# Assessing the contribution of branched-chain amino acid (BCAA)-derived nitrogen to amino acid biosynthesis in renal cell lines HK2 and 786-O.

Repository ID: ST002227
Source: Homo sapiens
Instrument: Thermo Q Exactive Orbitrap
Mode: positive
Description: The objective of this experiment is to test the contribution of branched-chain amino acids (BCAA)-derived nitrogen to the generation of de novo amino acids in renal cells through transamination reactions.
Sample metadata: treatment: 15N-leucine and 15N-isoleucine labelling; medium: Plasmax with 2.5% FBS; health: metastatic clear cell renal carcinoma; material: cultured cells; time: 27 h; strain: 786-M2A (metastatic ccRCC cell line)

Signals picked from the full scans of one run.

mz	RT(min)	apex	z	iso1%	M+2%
98.984	17.17	8.4e5	-	-	-
143.039	17.17	3.7e5	-	-	-
289.227	17.17	9.1e4	-	-	-
119.039	17.21	1.0e5	-	-	-
232.040	17.23	1.7e5	-	-	-
325.176	17.23	1.4e5	-	-	-
710.217	17.23	1.3e5	-	-	-
252.048	17.23	1.0e5	-	-	-
228.006	17.28	1.1e5	-	-	-
187.999	17.28	9.2e4	-	-	-
137.984	17.32	5.3e5	-	-	-
96.957	17.32	3.4e5	-	-	-
316.187	17.32	2.5e5	-	-	-
243.120	17.32	1.5e5	-	-	-
208.001	17.32	1.3e5	-	-	-
121.966	17.32	1.3e5	-	-	-
130.966	17.32	1.3e5	-	-	-
179.010	17.32	8.7e4	-	-	-
256.058	17.34	6.1e5	-	-	-
142.948	17.34	4.9e5	-	-	-
296.051	17.34	3.0e5	-	-	-
201.109	17.34	1.7e5	-	-	-
177.976	17.34	1.6e5	-	-	-
122.006	17.34	1.3e5	-	-	-
154.946	17.34	1.2e5	-	-	-
301.140	17.34	1.1e5	-	-	-
162.929	17.36	8.0e5	-	-	-
164.930	17.36	6.2e5	-	-	-
203.955	17.36	5.4e5	-	-	-
166.974	17.36	5.2e5	-	-	-
140.971	17.36	3.8e5	-	-	-
180.963	17.36	3.1e5	-	-	-
226.936	17.36	2.7e5	-	-	-
253.058	17.36	2.6e5	-	-	-
204.922	17.36	1.6e5	-	-	-
136.950	17.38	5.9e5	-	-	-
242.913	17.38	4.4e5	-	-	-
186.944	17.38	3.8e5	-	-	-
239.088	17.38	2.7e5	-	-	-
213.109	17.38	1.9e5	-	-	-
257.135	17.38	1.8e5	-	-	-
352.983	17.38	1.7e5	-	-	-
358.880	17.38	1.6e5	-	-	-
120.972	17.38	1.3e5	-	-	-
137.079	17.38	1.3e5	-	-	-
186.911	17.40	5.5e5	-	-	-
273.166	17.40	3.7e5	-	-	-
173.078	17.40	3.1e5	-	-	-
199.094	17.40	2.4e5	-	-	-
352.874	17.40	1.7e5	-	-	-
484.895	17.40	1.6e5	-	-	-
440.828	17.40	1.5e5	-	-	-
350.986	17.42	6.1e5	-	-	-
266.896	17.42	3.8e5	-	-	-
252.024	17.42	3.3e5	-	-	-
292.907	17.42	2.8e5	-	-	-
350.229	17.42	2.3e5	-	-	-
129.052	17.42	2.2e5	-	-	-
87.044	17.42	2.1e5	-	-	-
586.784	17.42	1.7e5	-	-	-
308.885	17.45	9.5e5	-	-	-
215.125	17.45	8.7e5	-	-	-
348.989	17.45	6.5e5	-	-	-
414.848	17.45	4.5e5	-	-	-
129.073	17.45	1.9e5	-	-	-
454.842	17.45	1.8e5	-	-	-
274.864	17.45	1.7e5	-	-	-
254.932	17.45	1.6e5	-	-	-
286.927	17.45	1.5e5	-	-	-
128.992	17.47	7.8e5	-	-	-
234.929	17.47	7.8e5	-	-	-
374.856	17.47	6.6e5	-	-	-
226.904	17.47	4.9e5	-	-	-
168.938	17.47	4.3e5	-	-	-
487.841	17.47	4.1e5	-	-	-
186.956	17.47	4.1e5	-	-	-
546.791	17.47	3.5e5	-	-	-
623.827	17.47	3.3e5	-	-	-
104.008	17.47	3.1e5	-	-	-
152.948	17.47	2.8e5	-	-	-
234.878	17.47	2.7e5	-	-	-
349.195	17.47	2.3e5	-	-	-
698.764	17.49	6.7e5	-	-	-
581.836	17.49	6.3e5	-	-	-
742.755	17.49	5.4e5	-	-	-
464.855	17.49	5.0e5	-	-	-
541.818	17.49	4.7e5	-	-	-
707.810	17.49	3.9e5	-	-	-
480.820	17.49	3.3e5	-	-	-
292.920	17.49	3.2e5	-	-	-
561.827	17.49	3.2e5	-	-	-
634.819	17.49	3.1e5	-	-	-
718.801	17.49	2.7e5	-	-	-
645.809	17.49	2.7e5	-	-	-
442.874	17.49	2.4e5	-	-	-
84.963	17.49	2.4e5	-	-	-
342.896	17.49	2.1e5	-	-	-
334.864	17.49	1.8e5	-	-	-
464.842	17.49	1.7e5	-	-	-
145.980	17.49	1.2e5	-	-	-
127.969	17.49	1.1e5	-	-	-
717.327	17.49	1.0e5	-	-	-
519.837	17.49	9.5e4	-	-	-
332.868	17.49	9.3e4	-	-	-
348.877	17.49	9.1e4	-	-	-
104.992	17.49	9.0e4	-	-	-
185.114	17.51	1.1e6	-	-	-
102.974	17.51	8.1e5	-	-	-
643.836	17.51	7.8e5	-	-	-
685.827	17.51	7.8e5	-	-	-
601.846	17.51	7.2e5	-	-	-
696.818	17.51	5.8e5	-	-	-
612.836	17.51	5.0e5	-	-	-
705.837	17.51	3.9e5	-	-	-
559.855	17.51	3.7e5	-	-	-
663.845	17.51	3.5e5	-	-	-
594.802	17.51	3.1e5	-	-	-
316.920	17.51	3.0e5	-	-	-
590.855	17.51	2.9e5	-	-	-
250.948	17.51	2.8e5	-	-	-
656.801	17.51	2.6e5	-	-	-
633.347	17.51	2.4e5	-	-	-
621.854	17.51	2.1e5	-	-	-
686.329	17.51	1.2e5	-	-	-
206.943	17.51	9.8e4	-	-	-
749.801	17.51	9.2e4	-	-	-
674.836	17.53	8.7e5	-	-	-
171.099	17.53	6.3e5	-	-	-
665.818	17.53	4.7e5	-	-	-
302.904	17.53	3.9e5	-	-	-
550.836	17.53	3.3e5	-	-	-
382.904	17.53	3.0e5	-	-	-
539.845	17.53	2.9e5	-	-	-
488.841	17.53	2.7e5	-	-	-
229.140	17.53	2.4e5	-	-	-
236.933	17.53	2.4e5	-	-	-
667.791	17.53	2.4e5	-	-	-
747.826	17.53	2.3e5	-	-	-
687.800	17.53	2.3e5	-	-	-
211.951	17.53	1.2e5	-	-	-
169.980	17.55	1.0e6	-	-	-
105.042	17.55	7.4e5	-	-	-
209.972	17.55	7.1e5	-	-	-
128.943	17.55	6.9e5	-	-	-
727.819	17.55	6.9e5	-	-	-
168.953	17.55	4.4e5	-	-	-
274.897	17.55	3.0e5	-	-	-
248.930	17.55	2.8e5	-	-	-
603.818	17.55	2.7e5	-	-	-
554.813	17.55	2.3e5	-	-	-
318.880	17.55	2.3e5	-	-	-
675.337	17.55	1.7e5	-	-	-
253.962	17.55	9.5e4	-	-	-
106.971	17.57	1.2e6	-	-	-
128.912	17.57	9.9e5	-	-	-
381.903	17.57	6.9e5	-	-	-
128.945	17.57	6.4e5	-	-	-
128.995	17.57	5.0e5	-	-	-
382.877	17.57	4.0e5	-	-	-
693.814	17.57	3.7e5	-	-	-
317.915	17.57	3.4e5	-	-	-
251.943	17.57	2.4e5	-	-	-
640.832	17.57	2.4e5	-	-	-
620.823	17.57	2.2e5	-	-	-
234.820	17.57	2.0e5	-	-	-
609.831	17.57	2.0e5	-	-	-
637.794	17.57	1.9e5	-	-	-
239.161	17.57	9.7e4	-	-	-
210.942	17.57	9.6e4	-	-	-
227.125	17.59	4.2e5	-	-	-
168.938	17.59	4.0e5	-	-	-
234.933	17.59	3.5e5	-	-	-
714.765	17.59	3.5e5	-	-	-
142.966	17.59	3.1e5	-	-	-
704.806	17.59	3.0e5	-	-	-
724.814	17.59	2.7e5	-	-	-
168.956	17.59	2.2e5	-	-	-
746.796	17.59	1.7e5	-	-	-
670.801	17.62	1.2e6	1	11	-
651.823	17.62	3.2e5	-	-	-
682.822	17.62	2.8e5	-	-	-
213.145	17.62	2.4e5	-	-	-
736.747	17.62	2.2e5	-	-	-
147.998	17.62	1.7e5	-	-	-
690.808	17.62	1.6e5	-	-	-
168.925	17.62	1.1e5	-	-	-
502.811	17.64	1.2e6	-	-	-
524.819	17.64	1.2e6	-	-	-
568.783	17.64	1.1e6	-	-	-
732.802	17.64	1.1e6	-	-	-
710.820	17.64	8.5e5	-	-	-
546.802	17.64	8.2e5	-	-	-
626.838	17.64	7.8e5	-	-	-
692.783	17.64	6.2e5	-	-	-
652.765	17.64	5.4e5	-	-	-
608.775	17.64	5.1e5	-	-	-
674.746	17.64	4.7e5	-	-	-
144.921	17.64	4.3e5	-	-	-
608.801	17.66	9.1e5	-	-	-
330.876	17.66	9.0e5	-	-	-
436.840	17.66	6.9e5	-	-	-
630.783	17.66	6.9e5	-	-	-
374.891	17.66	5.6e5	-	-	-
374.866	17.66	5.3e5	-	-	-
668.738	17.66	2.1e5	-	-	-
242.878	17.66	1.9e5	-	-	-
664.793	17.68	6.1e5	-	-	-
458.874	17.68	5.4e5	-	-	-
748.775	17.68	4.0e5	-	-	-
540.793	17.68	3.6e5	-	-	-
624.775	17.68	3.5e5	-	-	-
270.900	17.68	2.5e5	-	-	-
504.836	17.68	2.0e5	-	-	-
496.829	17.70	8.4e5	-	-	-
580.811	17.70	8.4e5	-	-	-
456.812	17.70	8.0e5	-	-	-
602.793	17.70	4.9e5	-	-	-
584.757	17.70	4.6e5	-	-	-
686.775	17.70	4.2e5	-	-	-
518.786	17.70	3.8e5	-	-	-
642.811	17.70	3.3e5	-	-	-
562.775	17.70	3.2e5	-	-	-
390.830	17.70	2.4e5	-	-	-
346.850	17.70	2.2e5	-	-	-
482.855	17.70	1.9e5	-	-	-
708.756	17.70	1.8e5	-	-	-
464.818	17.70	1.4e5	-	-	-
558.830	17.72	1.0e6	-	-	-
478.793	17.72	8.5e5	-	-	-
308.855	17.72	5.2e5	-	-	-
240.886	17.72	4.1e5	-	-	-
228.006	17.72	4.0e5	-	-	-
494.767	17.72	3.7e5	-	-	-
80.954	17.72	3.3e5	-	-	-
374.826	17.72	3.2e5	-	-	-
596.785	17.72	3.0e5	-	-	-
352.845	17.72	2.9e5	-	-	-
414.819	17.72	2.7e5	-	-	-
726.793	17.72	2.5e5	-	-	-
474.848	17.72	2.4e5	-	-	-
534.758	17.72	2.1e5	-	-	-
600.730	17.72	1.9e5	-	-	-
226.910	17.72	1.9e5	-	-	-
560.828	17.72	1.8e5	-	-	-
452.814	17.72	1.7e5	-	-	-
690.720	17.72	1.6e5	-	-	-
442.836	17.72	1.6e5	-	-	-
640.748	17.72	1.4e5	-	-	-
730.739	17.72	1.3e5	-	-	-
520.810	17.72	1.3e5	-	-	-
436.827	17.72	1.1e5	-	-	-
412.847	17.74	9.8e5	-	-	-
434.829	17.74	9.1e5	-	-	-
136.075	17.74	8.8e5	-	-	-
518.811	17.74	6.9e5	-	-	-
202.891	17.74	6.4e5	-	-	-
428.795	17.74	3.7e5	-	-	-
324.859	17.74	3.2e5	-	-	-
646.757	17.74	2.7e5	-	-	-
680.766	17.74	2.5e5	-	-	-
144.935	17.74	2.3e5	-	-	-
330.863	17.74	1.5e5	-	-	-
556.767	17.74	1.5e5	-	-	-
230.907	17.74	1.4e5	-	-	-
662.730	17.74	1.3e5	-	-	-
390.801	17.74	1.3e5	-	-	-
480.791	17.74	1.2e5	-	-	-
582.810	17.74	1.2e5	-	-	-
684.711	17.74	1.1e5	-	-	-
171.137	17.74	1.0e5	-	-	-
322.831	17.77	8.9e5	-	-	-
284.875	17.77	7.1e5	-	-	-
388.803	17.77	5.4e5	-	-	-
284.866	17.77	4.4e5	-	-	-
284.837	17.77	3.8e5	-	-	-
96.927	17.77	3.6e5	-	-	-
144.922	17.77	3.3e5	-	-	-
512.803	17.77	3.3e5	-	-	-
428.821	17.77	2.9e5	-	-	-
450.803	17.77	2.5e5	-	-	-
534.785	17.77	1.8e5	-	-	-
618.767	17.77	1.7e5	-	-	-
472.785	17.77	1.6e5	-	-	-
144.881	17.77	1.6e5	-	-	-
243.120	17.77	1.6e5	-	-	-
430.821	17.77	1.3e5	-	-	-
338.805	17.77	1.1e5	-	-	-
138.919	17.77	1.1e5	-	-	-
498.828	17.77	1.1e5	-	-	-
444.795	17.77	1.1e5	-	-	-
406.804	17.77	9.3e4	-	-	-
458.809	17.77	9.3e4	-	-	-
366.821	17.79	5.8e5	-	-	-
244.883	17.79	5.0e5	-	-	-
574.803	17.79	3.7e5	-	-	-
344.839	17.79	3.3e5	-	-	-
128.970	17.79	3.2e5	-	-	-
122.945	17.79	2.4e5	-	-	-
260.857	17.79	2.2e5	-	-	-
144.947	17.79	2.1e5	-	-	-
390.865	17.79	1.8e5	-	-	-
324.829	17.79	1.7e5	-	-	-
218.865	17.79	1.4e5	-	-	-
258.887	17.79	1.3e5	-	-	-
368.819	17.79	1.1e5	-	-	-
351.851	17.79	1.1e5	-	-	-
286.873	17.79	1.1e5	-	-	-
185.954	17.79	9.7e4	-	-	-
218.895	17.81	8.3e5	-	-	-
298.813	17.81	1.9e5	-	-	-
234.869	17.81	1.9e5	-	-	-
255.062	17.81	1.1e5	-	-	-
510.740	17.81	8.9e4	-	-	-
216.867	17.83	5.2e5	-	-	-
178.873	17.83	3.8e5	-	-	-
300.840	17.83	1.7e5	-	-	-
202.886	17.83	1.0e5	-	-	-
340.832	17.83	9.9e4	-	-	-
104.070	17.85	9.0e5	-	-	-
178.903	17.85	3.6e5	-	-	-
368.957	17.85	2.0e5	-	-	-
120.972	17.85	8.9e4	-	-	-
98.984	17.87	6.9e5	-	-	-
364.963	17.87	4.9e5	1	12	99
156.945	17.87	9.3e4	-	-	-
180.904	17.89	2.0e5	-	-	-
219.929	17.89	1.7e5	-	-	-
218.186	17.89	9.7e4	-	-	-
317.114	17.91	1.0e5	-	-	-
243.980	17.94	7.7e5	1	8	17
232.040	17.96	6.7e5	-	-	-
277.094	17.96	5.0e5	-	-	-
326.208	17.96	1.2e5	-	-	-
132.076	17.98	2.1e5	-	-	-
332.161	17.98	2.1e5	-	-	-
288.006	17.98	1.5e5	-	-	-
198.922	18.00	2.9e5	-	-	-
139.050	18.00	8.9e4	-	-	-
388.226	18.02	1.2e5	-	-	-
707.078	18.02	1.0e5	-	-	-
136.075	18.04	9.2e5	-	-	-
129.138	18.04	8.4e5	-	-	-
137.984	18.04	5.4e5	-	-	-
179.010	18.04	9.0e4	-	-	-
98.984	18.06	7.8e5	-	-	-
203.223	18.06	2.9e5	-	-	-
137.071	18.08	1.7e5	-	-	-
272.032	18.08	1.6e5	-	-	-
96.957	18.10	3.0e5	-	-	-
182.948	18.10	8.9e4	-	-	-
122.006	18.13	1.2e5	-	-	-
160.180	18.15	2.5e5	-	-	-
618.945	18.15	1.2e5	-	-	-
98.984	18.21	8.4e5	-	-	-
212.105	18.31	1.1e5	-	-	-
256.058	18.36	1.0e5	-	-	-
199.179	18.38	9.4e4	-	-	-
129.138	18.40	8.0e5	1	9	-
710.503	18.42	1.2e5	-	-	-
710.075	18.46	1.3e5	-	-	-
184.073	18.55	9.7e4	-	-	-
710.218	18.57	1.3e5	-	-	-
98.984	18.59	8.7e5	-	-	-
709.932	18.64	1.2e5	-	-	-
212.107	18.66	1.3e5	-	-	-
707.076	18.68	1.0e5	-	-	-
618.695	18.68	9.7e4	-	-	-
199.179	18.68	9.1e4	-	-	-
706.934	18.68	8.9e4	-	-	-
136.075	18.72	9.8e5	-	-	-
710.787	18.76	1.1e5	-	-	-
710.644	18.79	9.8e4	-	-	-
158.165	18.81	2.9e5	-	-	-
316.187	18.83	1.4e5	-	-	-
618.820	18.83	1.1e5	-	-	-
98.984	18.85	9.2e5	-	-	-
173.081	18.85	1.1e5	-	-	-
209.068	18.85	1.0e5	-	-	-
405.198	18.87	1.0e5	-	-	-
147.162	18.92	3.6e5	-	-	-
212.105	18.92	1.5e5	-	-	-
618.945	18.92	1.3e5	-	-	-
304.265	18.94	9.5e4	-	-	-
329.024	18.94	9.2e4	-	-	-
139.050	18.96	1.3e5	-	-	-
711.072	18.96	1.1e5	-	-	-
212.086	19.02	1.5e5	-	-	-
199.179	19.02	9.1e4	-	-	-
98.984	19.05	9.3e5	-	-	-
710.786	19.05	8.9e4	-	-	-
414.849	19.07	1.1e5	-	-	-
710.219	19.07	9.7e4	-	-	-
709.789	19.07	9.5e4	-	-	-
304.263	19.11	8.9e4	-	-	-
104.107	19.13	9.2e4	-	-	-
88.112	19.32	4.5e5	-	-	-
390.049	19.32	1.0e5	-	-	-
116.002	19.37	1.6e5	-	-	-
118.086	19.37	1.3e5	-	-	-
163.003	19.39	2.2e5	-	-	-
